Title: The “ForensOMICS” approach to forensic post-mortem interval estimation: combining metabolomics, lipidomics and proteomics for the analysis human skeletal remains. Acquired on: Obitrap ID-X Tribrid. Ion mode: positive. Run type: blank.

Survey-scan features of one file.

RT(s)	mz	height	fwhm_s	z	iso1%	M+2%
474	687.442	1.4e6	5	-	-	-
474	701.410	1.0e6	6	1	47	23
474	622.105	6.1e5	2	-	-	-
475	909.239	1.1e6	7	-	-	-
476	910.237	8.0e5	7	1	62	-
477	908.238	1.2e6	7	-	-	-
479	858.601	7.3e5	4	-	-	-
482	821.570	1.1e6	2	1	35	-
482	816.640	8.9e5	18	-	-	-
482	554.463	8.5e5	2	1	20	-
482	689.524	6.7e5	5	-	-	-
482	1168.849	6.7e5	6	-	-	-
485	792.563	1.3e6	5	-	-	-
485	800.560	6.6e5	2	-	-	-
489	1146.325	3.7e6	4	1	105	105
489	1175.356	1.8e6	3	1	89	64
489	1174.355	1.5e6	3	-	-	-
491	550.629	3.2e6	4	1	42	7
492	519.043	6.6e5	7	-	-	-
494	364.343	6.0e5	30	-	-	-
494	638.973	5.5e5	5	-	-	-
497	422.385	9.0e5	23	-	-	-
498	505.892	8.2e5	29	-	-	-
498	607.429	8.0e5	7	-	-	-
500	684.203	1.4e6	5	1	64	46
502	548.728	8.7e5	31	-	-	-
504	966.316	2.1e6	3	1	89	74
504	756.033	1.9e6	7	-	-	-
504	378.359	1.1e6	7	-	-	-
504	534.053	9.3e5	4	-	-	-
504	771.051	7.6e5	3	-	-	-
504	820.599	6.4e5	4	-	-	-
504	994.347	5.6e5	3	1	95	78
506	621.770	8.1e5	2	-	-	-
509	636.446	6.6e5	1	-	-	-
509	984.256	8.0e5	6	-	-	-
511	983.258	8.4e5	7	-	-	-
512	982.257	9.9e5	7	-	-	-
513	901.625	6.1e5	3	-	-	-
514	902.126	6.6e5	4	-	-	-
516	1221.345	3.1e6	4	1	108	80
517	1220.344	2.8e6	4	-	-	-
520	554.463	7.4e5	3	1	28	-
523	466.411	9.4e5	10	-	-	-
532	1042.335	1.1e6	4	-	-	-
533	1041.336	1.2e6	4	-	-	-
533	1043.335	6.9e5	3	1	64	27
534	1040.335	1.2e6	3	-	-	-
536	758.222	1.5e6	4	1	63	55
536	510.437	9.1e5	1	-	-	-
538	1056.275	6.4e5	7	-	-	-
539	1057.276	7.6e5	8	1	96	-
547	548.504	7.3e5	6	1	41	-
556	1168.849	5.7e5	5	-	-	-
558	1114.353	1.1e6	3	1	94	85
561	622.105	6.4e5	5	-	-	-
563	1130.294	6.8e5	5	1	100	96
566	833.241	1.2e6	4	-	-	-
567	832.240	1.4e6	4	-	-	-
567	834.239	8.7e5	4	1	59	30
579	1190.372	7.3e5	4	-	-	-
580	1189.373	8.0e5	4	-	-	-
580	1188.372	6.4e5	4	-	-	-
585	1205.313	6.1e5	5	1	83	-
590	684.614	5.8e5	4	1	51	-
592	906.259	1.7e6	4	-	-	-
592	907.259	1.6e6	4	1	79	44
595	647.459	7.9e7	4	1	46	11
613	980.278	2.0e6	4	-	-	-
613	981.279	2.0e6	4	1	80	56
626	744.654	1.6e6	6	1	49	15
626	699.596	1.4e6	7	1	57	14
632	1054.296	2.1e6	4	1	90	92
633	636.781	6.3e5	1	-	-	-
649	1128.315	2.4e6	4	1	107	104
649	1132.313	1.1e6	4	1	52	-
650	1131.314	1.7e6	4	-	-	-
666	1206.332	1.4e6	4	1	48	-
666	1202.333	2.1e6	4	1	112	-
681	728.659	9.4e5	18	-	-	-
700	553.725	6.8e5	1	-	-	-
706	700.627	1.2e6	22	1	42	14
738	796.739	1.0e6	28	-	-	-
740	663.455	2.0e6	1	1	59	15
740	680.480	1.9e6	1	-	-	-
740	709.516	7.8e5	1	1	24	-
745	838.784	6.2e5	22	-	-	-
751	1055.899	7.0e5	4	1	82	37
753	810.754	1.1e6	22	1	56	-
758	526.432	8.1e6	1	1	30	6
758	570.458	7.7e6	1	1	28	6
758	614.484	6.5e6	1	1	32	7
758	658.510	5.7e6	1	1	37	7
758	512.416	5.3e6	1	1	30	5
758	556.442	4.6e6	1	1	31	5
758	600.468	4.5e6	1	-	-	-
758	702.536	4.2e6	1	1	31	7
758	644.494	3.2e6	1	1	37	8
758	688.521	2.5e6	1	1	33	5
758	790.589	2.4e6	1	1	28	-
758	483.409	2.1e6	1	1	17	-
758	452.395	2.0e6	1	-	-	-
758	540.447	2.0e6	1	1	37	-
758	584.473	1.7e6	1	1	28	8
758	540.411	1.4e6	1	1	26	-
758	628.499	1.4e6	1	1	26	-
758	496.385	1.3e6	3	1	28	-
758	469.393	1.1e6	1	1	16	-
758	1036.771	1.1e6	1	1	53	-
758	992.745	1.1e6	1	1	51	-
758	747.567	1.1e6	1	-	-	-
758	776.573	9.8e5	1	-	-	-
758	1124.823	9.7e5	1	1	45	18
758	1080.797	9.5e5	1	1	63	-
758	879.611	9.1e5	2	-	-	-
758	388.255	8.9e5	1	-	-	-
758	505.892	8.9e5	2	-	-	-
758	363.311	8.6e5	1	-	-	-
758	772.614	8.3e5	1	1	32	-
758	1168.849	8.1e5	1	1	67	20
758	816.640	8.1e5	2	1	39	-
758	716.515	7.5e5	2	-	-	-
758	796.739	7.1e5	1	-	-	-
758	949.722	7.0e5	1	1	37	-
758	432.281	7.0e5	1	-	-	-
758	660.986	6.8e5	2	-	-	-
758	700.628	6.8e5	1	-	-	-
758	876.661	6.8e5	1	1	46	-
758	878.641	6.6e5	1	-	-	-
758	920.687	6.6e5	1	-	-	-
758	524.375	6.4e5	1	3	72	-
758	636.781	6.3e5	3	-	-	-
758	858.602	6.1e5	7	-	-	-
758	843.583	6.1e5	7	-	-	-
758	820.599	6.1e5	2	-	-	-
758	1140.818	6.0e5	1	-	-	-
758	684.562	6.0e5	1	1	39	-
758	924.140	5.9e5	1	-	-	-
758	716.552	5.8e5	2	1	67	-
758	576.411	5.7e5	1	1	41	-
758	497.425	5.7e5	2	-	-	-
758	788.609	5.7e5	1	-	-	-
758	1096.792	5.6e5	2	1	67	-
765	824.770	1.6e6	20	-	-	-
765	852.800	8.9e5	19	-	-	-
766	825.773	9.3e5	19	-	-	-
773	902.816	9.0e5	10	1	67	-
773	876.800	1.1e6	7	1	68	-
773	904.830	6.9e5	7	1	67	18
773	853.804	6.2e5	20	-	-	-
782	838.785	8.6e5	15	1	58	17
782	621.771	5.8e5	1	1	22	-
792	519.043	6.2e5	2	-	-	-
797	852.801	1.6e6	13	1	45	16
806	513.843	5.6e5	3	-	-	-
815	820.599	6.4e5	1	1	27	-
815	866.816	6.2e5	2	1	42	-
815	964.714	6.0e5	2	-	-	-
815	497.425	5.8e5	1	-	-	-
817	600.468	4.3e6	1	1	31	-
817	557.445	1.4e6	1	-	-	-
817	703.540	1.4e6	1	1	24	-
817	452.359	1.3e6	1	1	23	-
817	904.692	1.3e6	2	-	-	-
817	1036.770	1.2e6	2	-	-	-
817	1080.797	1.0e6	2	-	-	-
817	672.526	1.0e6	1	1	41	-
817	388.255	9.4e5	1	-	-	-
817	526.395	9.2e5	1	-	-	-
817	747.567	8.9e5	1	-	-	-
817	727.025	8.1e5	1	-	-	-
817	425.367	8.0e5	1	-	-	-
817	1212.875	7.9e5	1	-	-	-
817	1140.817	7.6e5	1	-	-	-
817	572.463	7.4e5	1	-	-	-
817	689.524	7.4e5	3	1	29	-
817	1008.739	7.3e5	2	-	-	-
817	949.722	6.8e5	2	1	39	-
817	614.448	6.8e5	3	-	-	-
817	1169.852	6.5e5	1	-	-	-
817	638.973	6.4e5	1	-	-	-
817	1125.827	6.3e5	2	-	-	-
817	824.769	6.3e5	1	1	42	-
817	532.385	6.2e5	1	-	-	-
817	728.588	6.1e5	3	-	-	-
817	866.098	6.0e5	2	-	-	-
817	541.450	6.0e5	2	1	29	-
817	620.437	5.8e5	1	-	-	-
817	760.577	5.8e5	1	-	-	-
817	395.357	5.8e5	1	-	-	-
817	1184.843	5.7e5	1	-	-	-
817	640.536	5.7e5	1	1	41	-
817	528.407	5.5e5	3	-	-	-
827	880.832	9.7e5	10	-	-	-
827	524.375	5.8e5	4	1	22	-
827	636.446	5.5e5	3	-	-	-
830	881.835	5.9e5	11	-	-	-
854	909.867	5.6e5	9	1	36	-
856	526.432	1.1e7	1	1	30	6
856	482.406	9.5e6	1	1	28	5
